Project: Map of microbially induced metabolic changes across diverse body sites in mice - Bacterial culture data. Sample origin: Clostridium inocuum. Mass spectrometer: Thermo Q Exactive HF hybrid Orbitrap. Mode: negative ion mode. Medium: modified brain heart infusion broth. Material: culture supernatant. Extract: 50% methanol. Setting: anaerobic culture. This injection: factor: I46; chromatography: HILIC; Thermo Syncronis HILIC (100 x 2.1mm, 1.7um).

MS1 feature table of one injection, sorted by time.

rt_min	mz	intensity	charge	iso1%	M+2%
0.95	172.079	1.8e4	-	-	-
0.95	268.115	1.5e4	-	-	-
0.97	146.938	8.9e4	1	2	-
0.97	163.039	5.7e4	1	12	-
0.97	233.048	4.5e4	1	10	-
0.97	201.801	4.1e4	-	-	-
0.97	297.732	4.0e4	1	12	43
0.97	100.914	2.9e4	-	-	-
0.97	295.735	2.8e4	1	15	-
0.97	193.815	2.2e4	-	-	-
0.97	182.988	2.1e4	-	-	-
0.97	102.948	1.3e4	-	-	-
0.98	236.816	5.3e4	-	-	-
0.98	253.793	2.6e4	-	-	-
0.98	330.103	2.0e4	-	-	-
0.98	201.957	1.8e4	-	-	-
0.98	255.790	1.6e4	-	-	-
0.98	315.101	1.5e4	-	-	-
0.98	257.818	1.2e4	-	-	-
0.98	218.816	9.7e3	-	-	-
0.98	137.891	9.6e3	-	-	-
0.99	101.024	7.0e4	-	-	-
0.99	207.050	5.7e4	1	5	-
0.99	235.819	4.0e4	-	-	-
0.99	155.865	2.5e4	-	-	-
0.99	137.024	2.4e4	-	-	-
0.99	194.905	2.0e4	-	-	-
0.99	232.824	1.9e4	-	-	-
0.99	124.040	1.9e4	-	-	-
0.99	163.897	1.7e4	-	-	-
0.99	255.821	1.4e4	-	-	-
0.99	243.899	1.4e4	-	-	-
0.99	119.034	1.1e4	-	-	-
0.99	71.013	9.7e3	-	-	-
1.01	153.868	4.8e4	-	-	-
1.01	115.897	2.4e4	-	-	-
1.01	271.129	1.3e4	-	-	-
1.02	253.049	5.0e4	1	13	-
1.02	146.927	1.9e4	-	-	-
1.03	100.926	2.2e4	-	-	-
1.03	189.949	1.4e4	-	-	-
1.03	93.009	1.2e4	-	-	-
1.04	118.004	4.8e4	-	-	-
1.04	157.011	4.3e4	-	-	-
1.04	59.013	1.9e4	-	-	-
1.04	143.951	1.8e4	-	-	-
1.04	172.946	1.7e4	-	-	-
1.04	247.808	1.4e4	-	-	-
1.06	224.802	3.6e4	-	-	-
1.06	157.870	1.2e4	-	-	-
1.06	356.861	9.7e3	-	-	-
1.07	157.871	1.3e4	-	-	-
1.07	226.801	1.2e4	-	-	-
1.08	155.873	4.9e4	-	-	-
1.08	157.872	1.9e4	-	-	-
1.09	359.032	1.2e4	1	17	-
1.11	179.055	9.6e4	1	7	-
1.11	215.972	1.5e4	-	-	-
1.11	290.175	1.2e4	1	22	-
1.12	142.087	8.4e4	1	7	-
1.12	186.113	6.0e4	1	10	-
1.12	115.040	2.8e4	-	-	-
1.12	100.914	2.4e4	-	-	-
1.12	115.897	2.2e4	-	-	-
1.12	112.017	1.4e4	-	-	-
1.12	286.001	1.0e4	-	-	-
1.13	90.009	6.6e4	-	-	-
1.13	146.927	1.8e4	-	-	-
1.13	97.029	1.2e4	-	-	-
1.14	94.004	6.3e4	1	3	-
1.14	428.184	5.4e4	1	24	5
1.16	73.029	1.9e4	-	-	-
1.16	87.045	1.3e4	-	-	-
1.17	100.926	2.3e4	-	-	-
1.17	133.050	1.8e4	-	-	-
1.17	102.985	1.8e4	-	-	-
1.17	246.116	1.7e4	-	-	-
1.17	257.113	1.6e4	-	-	-
1.18	115.897	1.5e4	-	-	-
1.19	161.045	3.9e4	-	-	-
1.21	131.034	6.7e4	1	7	-
1.21	83.025	4.3e4	-	-	-
1.21	209.045	1.1e4	-	-	-
1.22	143.034	4.7e4	1	6	-
1.23	151.947	1.5e4	-	-	-
1.23	269.044	1.1e4	-	-	-
1.25	84.009	2.7e4	-	-	-
1.27	262.144	3.2e4	1	16	-
1.27	202.907	1.6e4	-	-	-
1.28	83.025	4.8e4	-	-	-
1.28	328.808	3.9e4	1	23	-
1.28	310.840	2.1e4	1	14	-
1.30	212.038	1.3e4	-	-	-
1.30	144.996	1.3e4	-	-	-
1.30	244.920	1.0e4	-	-	-
1.31	111.008	1.6e4	-	-	-
1.32	111.045	1.1e4	-	-	-
1.35	186.022	8.0e4	1	6	5
1.35	142.033	6.8e4	1	6	4
1.35	212.936	1.4e4	-	-	-
1.35	108.045	1.4e4	-	-	-
1.40	314.833	1.1e4	-	-	-
1.42	241.028	1.2e4	-	-	-
1.45	83.025	4.9e4	-	-	-
1.45	172.061	2.2e4	-	-	-
1.46	100.926	1.8e4	-	-	-
1.46	139.944	1.7e4	-	-	-
1.47	244.849	1.2e4	-	-	-
1.49	281.123	3.6e4	1	12	-
1.49	146.927	3.1e4	-	-	-
1.49	100.926	2.1e4	-	-	-
1.49	257.970	1.7e4	-	-	-
1.49	132.900	1.4e4	-	-	-
1.50	100.914	6.0e4	-	-	-
1.50	247.962	2.1e4	-	-	-
1.50	215.001	1.4e4	-	-	-
1.50	226.032	1.3e4	-	-	-
1.51	100.926	2.1e4	-	-	-
1.51	185.962	2.0e4	-	-	-
1.52	174.059	7.4e4	-	-	-
1.52	98.949	1.4e4	-	-	-
1.52	201.957	1.1e4	-	-	-
1.53	154.050	5.8e4	1	6	-
1.53	238.107	4.6e4	-	-	-
1.53	259.107	3.7e4	-	-	-
1.53	200.092	2.9e4	-	-	-
1.53	253.049	2.6e4	1	18	-
1.53	100.926	2.2e4	-	-	-
1.53	319.128	1.1e4	-	-	-
1.54	297.133	7.5e4	-	-	-
1.54	382.149	4.2e4	-	-	-
1.54	151.039	4.0e4	-	-	-
1.54	107.050	3.5e4	-	-	-
1.54	144.891	2.9e4	-	-	-
1.54	241.107	2.5e4	-	-	-
1.54	221.044	2.4e4	-	-	-
1.54	129.055	2.0e4	-	-	-
1.54	245.982	2.0e4	-	-	-
1.54	174.962	1.7e4	-	-	-
1.54	271.165	1.2e4	-	-	-
1.54	126.055	1.1e4	-	-	-
1.54	139.039	1.0e4	-	-	-
1.55	100.914	9.0e4	-	-	-
1.55	100.952	9.0e4	-	-	-
1.55	130.050	3.3e4	-	-	-
1.55	197.045	1.7e4	-	-	-
1.55	100.941	1.6e4	-	-	-
1.55	202.928	1.5e4	-	-	-
1.55	100.939	1.4e4	-	-	-
1.55	100.940	1.3e4	-	-	-
1.55	115.040	1.1e4	-	-	-
1.57	75.008	8.4e4	-	-	-
1.57	84.990	1.1e4	-	-	-
1.58	145.050	2.4e4	-	-	-
1.58	113.006	1.4e4	-	-	-
1.58	142.050	1.1e4	-	-	-
1.58	187.097	1.0e4	-	-	-
1.58	103.938	9.7e3	-	-	-
1.59	61.988	8.6e4	-	-	-
1.59	306.093	5.6e4	1	13	-
1.59	382.197	5.0e4	1	20	-
1.59	87.008	4.3e4	-	-	-
1.59	204.040	3.2e4	-	-	-
1.59	128.928	2.4e4	-	-	-
1.59	172.954	2.2e4	-	-	-
1.59	305.113	1.9e4	-	-	-
1.59	141.019	1.8e4	-	-	-
1.59	249.001	1.7e4	-	-	-
1.59	156.996	1.7e4	-	-	-
1.59	191.968	1.6e4	-	-	-
1.59	255.170	1.5e4	-	-	-
1.59	100.942	1.3e4	-	-	-
1.59	119.036	1.1e4	-	-	-
1.59	249.996	1.1e4	-	-	-
1.59	410.051	1.0e4	-	-	-
1.60	190.086	8.7e4	1	10	-
1.60	166.053	4.7e4	-	-	-
1.60	188.970	2.5e4	-	-	-
1.60	335.107	2.1e4	-	-	-
1.60	470.237	1.8e4	1	40	-
1.60	120.996	1.7e4	-	-	-
1.60	194.905	1.7e4	-	-	-
1.60	163.060	1.1e4	-	-	-
1.60	285.181	1.0e4	-	-	-
1.60	157.870	9.7e3	-	-	-
1.61	148.952	9.7e4	-	-	-
1.61	257.113	8.4e4	1	10	-
1.61	128.035	5.3e4	-	-	-
1.61	155.873	3.0e4	-	-	-
1.61	100.926	1.9e4	-	-	-
1.61	124.954	1.6e4	-	-	-
1.61	246.004	1.6e4	-	-	-
1.61	192.963	1.5e4	-	-	-
1.61	334.113	1.3e4	-	-	-
1.61	98.906	1.2e4	-	-	-
1.62	191.965	5.5e4	-	-	-
1.62	136.862	4.9e4	-	-	-
1.62	115.943	4.0e4	-	-	-
1.62	87.045	3.4e4	-	-	-
1.62	196.097	2.1e4	-	-	-
1.62	96.960	2.0e4	-	-	-
1.62	228.033	1.0e4	-	-	-
1.63	134.865	7.4e4	-	-	-
1.63	257.149	5.4e4	-	-	-
1.63	296.064	4.3e4	1	10	31
1.63	137.035	3.7e4	-	-	-
1.63	248.998	3.4e4	1	20	-
1.63	240.084	2.6e4	-	-	-
1.63	229.936	1.8e4	-	-	-
1.63	83.930	1.7e4	-	-	-
1.63	136.861	1.6e4	-	-	-
1.63	177.022	1.3e4	-	-	-
1.64	144.066	9.7e4	1	6	-
1.64	202.108	8.6e4	1	11	-
1.64	333.109	7.1e4	-	-	-
1.64	115.897	4.5e4	-	-	-
1.64	237.978	3.6e4	-	-	-
1.64	232.931	3.4e4	1	22	-
1.64	229.082	2.8e4	-	-	-
1.64	468.131	2.5e4	-	-	-
1.64	204.069	2.5e4	-	-	-
1.64	168.066	2.2e4	-	-	-
1.64	339.154	1.2e4	-	-	-
1.64	382.862	1.2e4	-	-	-
1.64	113.024	1.1e4	-	-	-
1.64	345.201	1.1e4	-	-	-
1.64	170.990	1.1e4	-	-	-
1.65	187.941	8.7e4	-	-	-
1.65	145.926	5.1e4	-	-	-
1.65	224.802	4.0e4	-	-	-
1.65	344.123	3.1e4	-	-	-
1.65	269.916	2.0e4	-	-	-
1.65	97.931	1.8e4	-	-	-
1.65	127.990	1.8e4	-	-	-
1.65	210.076	1.8e4	-	-	-
1.65	157.872	1.5e4	-	-	-
1.65	298.136	1.3e4	-	-	-
1.65	149.045	1.1e4	-	-	-
1.66	155.034	2.0e4	-	-	-
1.68	225.915	1.6e4	-	-	-
1.68	130.033	1.4e4	-	-	-
1.69	470.147	7.4e4	1	24	-
1.69	345.111	4.5e4	1	19	-
1.69	196.004	4.3e4	1	9	-
1.69	115.944	3.6e4	-	-	-
1.69	129.016	3.5e4	-	-	-
1.69	144.955	2.5e4	-	-	-
1.69	433.101	1.8e4	-	-	-
1.69	367.002	1.7e4	-	-	-
1.69	196.061	1.3e4	-	-	-
1.69	125.024	1.3e4	-	-	-
1.69	233.065	1.0e4	-	-	-
1.70	257.023	6.3e4	1	9	-
1.70	94.029	5.1e4	-	-	-
1.70	169.043	2.7e4	-	-	-
1.70	323.013	2.2e4	-	-	-
1.70	57.975	2.2e4	-	-	-
1.70	129.014	1.9e4	-	-	-
1.70	331.095	1.6e4	-	-	-
1.70	137.966	1.2e4	-	-	-
1.70	215.066	1.2e4	-	-	-
1.70	173.006	1.2e4	-	-	-
1.70	358.939	1.1e4	-	-	-
1.70	88.988	1.0e4	-	-	-
1.70	185.975	9.5e3	-	-	-
1.71	332.847	3.2e4	-	-	-
1.71	279.023	1.9e4	-	-	-
1.71	109.933	1.8e4	-	-	-
1.71	374.970	1.4e4	-	-	-
1.71	116.995	1.1e4	-	-	-
1.71	336.841	1.1e4	-	-	-
1.72	117.042	3.9e4	-	-	-
1.72	334.844	2.6e4	-	-	-
1.72	272.931	1.9e4	-	-	-
1.73	100.952	6.4e4	-	-	-
1.73	115.897	3.5e4	-	-	-
1.73	155.939	2.5e4	-	-	-
1.73	220.097	1.8e4	-	-	-
1.73	243.097	1.7e4	-	-	-
1.73	412.052	1.4e4	-	-	-
1.73	380.865	1.3e4	-	-	-
1.73	100.938	1.2e4	-	-	-
1.74	116.995	9.3e4	-	-	-
1.74	100.914	7.7e4	-	-	-
1.74	144.891	2.6e4	-	-	-
1.74	100.926	1.8e4	-	-	-
1.74	101.937	1.4e4	-	-	-
1.75	117.042	7.5e4	-	-	-
1.75	268.025	3.7e4	-	-	-
1.75	98.024	2.6e4	-	-	-
1.75	115.943	2.4e4	-	-	-
1.75	117.010	1.7e4	-	-	-
1.75	117.029	1.6e4	-	-	-
1.75	117.008	1.6e4	-	-	-
1.75	100.942	1.2e4	-	-	-
1.76	100.952	7.2e4	-	-	-
1.76	116.995	5.4e4	-	-	-
1.76	93.009	3.8e4	-	-	-
1.76	144.955	2.5e4	-	-	-
1.76	312.014	1.6e4	-	-	-
1.76	117.027	1.6e4	-	-	-
1.76	117.013	1.6e4	-	-	-
1.76	100.012	1.2e4	-	-	-
1.77	100.914	6.0e4	-	-	-
1.77	185.006	5.0e4	1	8	-
1.77	144.890	2.0e4	-	-	-
1.78	169.833	6.1e4	-	-	-
1.78	273.977	3.9e4	1	15	-
1.78	171.830	1.8e4	-	-	-
1.78	257.946	1.2e4	-	-	-
1.78	201.087	9.8e3	-	-	-
1.81	100.914	5.4e4	-	-	-
1.81	132.900	1.9e4	-	-	-
1.81	74.032	1.4e4	-	-	-
1.81	218.942	1.0e4	-	-	-
1.82	100.952	5.5e4	-	-	-
1.82	215.037	2.0e4	-	-	-
1.82	241.883	1.3e4	-	-	-
1.82	178.940	1.2e4	-	-	-
1.83	167.836	6.2e4	-	-	-
1.83	277.859	5.4e4	-	-	-
1.83	217.944	5.0e4	1	11	-
1.83	227.012	3.6e4	1	13	-
1.83	214.949	2.1e4	-	-	-
1.83	115.897	1.9e4	-	-	-
1.83	258.030	1.8e4	-	-	-
1.84	279.856	5.7e4	-	-	-
1.84	171.831	2.6e4	-	-	-
1.84	169.834	2.6e4	-	-	-
1.84	281.853	1.7e4	-	-	-
1.85	117.027	1.2e4	-	-	-
1.85	137.891	1.1e4	-	-	-
1.85	288.964	1.0e4	-	-	-
1.85	117.026	1.0e4	-	-	-
1.86	296.966	1.4e4	-	-	-
1.86	174.977	1.3e4	-	-	-
1.86	117.008	1.2e4	-	-	-
1.86	117.011	1.2e4	-	-	-
1.87	116.995	7.4e4	-	-	-
1.87	135.894	4.1e4	-	-	-
1.89	226.071	8.3e4	1	11	-
1.89	312.835	4.1e4	-	-	-
1.89	273.000	3.3e4	1	9	12
1.89	217.947	1.8e4	-	-	-
1.89	226.801	1.8e4	-	-	-
1.90	116.995	8.0e4	-	-	-
1.90	144.030	7.8e4	1	8	-
1.90	100.040	4.2e4	-	-	-
1.90	117.043	3.3e4	-	-	-
1.90	199.941	2.3e4	-	-	-
1.90	153.868	1.6e4	-	-	-
1.90	117.029	1.4e4	-	-	-
1.90	155.865	9.9e3	-	-	-
1.92	117.042	7.7e4	-	-	-
1.92	224.017	1.7e4	-	-	-
1.93	139.001	4.7e4	-	-	-
1.93	83.025	3.8e4	-	-	-
1.93	284.931	2.5e4	1	11	-
1.95	100.926	1.8e4	-	-	-
1.95	85.999	1.8e4	-	-	-
1.96	100.914	2.8e4	-	-	-
1.96	133.050	2.4e4	-	-	-
1.96	115.897	2.3e4	-	-	-
1.97	527.249	3.0e4	1	28	-
2.00	75.008	1.7e4	-	-	-
2.00	144.955	1.2e4	-	-	-
2.01	144.066	7.9e4	1	6	-
2.01	146.927	2.0e4	-	-	-
2.01	144.891	1.3e4	-	-	-
2.01	93.009	1.1e4	-	-	-
2.02	188.092	1.0e4	-	-	-
2.03	246.846	1.2e4	-	-	-
2.06	244.849	1.3e4	-	-	-
2.07	312.835	7.9e4	1	21	8
2.07	328.809	1.9e4	1	28	18
2.08	230.102	3.4e4	1	11	-
2.08	173.925	2.2e4	-	-	-
2.10	84.990	1.5e4	-	-	-
2.10	209.066	1.0e4	-	-	-
2.12	234.819	5.2e4	-	-	-
2.12	227.103	4.1e4	1	12	-
2.12	211.071	1.1e4	-	-	-
2.13	226.119	6.8e4	1	11	-
2.13	212.055	3.8e4	1	8	-
2.13	100.926	1.8e4	-	-	-
2.15	244.847	2.4e4	-	-	-
2.15	236.816	1.5e4	-	-	-
2.16	131.034	4.3e4	-	-	-
2.16	192.066	3.4e4	1	14	-
2.19	146.927	1.6e4	-	-	-
2.20	131.034	5.6e4	-	-	-
2.20	190.050	2.9e4	1	10	-
2.20	357.165	1.5e4	1	19	-
2.20	234.061	1.2e4	-	-	-
2.21	149.045	7.0e4	1	5	-
2.21	201.957	2.7e4	-	-	-
2.22	195.050	5.3e4	-	-	-
2.24	101.024	3.9e4	-	-	-
2.24	113.024	2.4e4	-	-	-
2.24	71.014	2.1e4	-	-	-
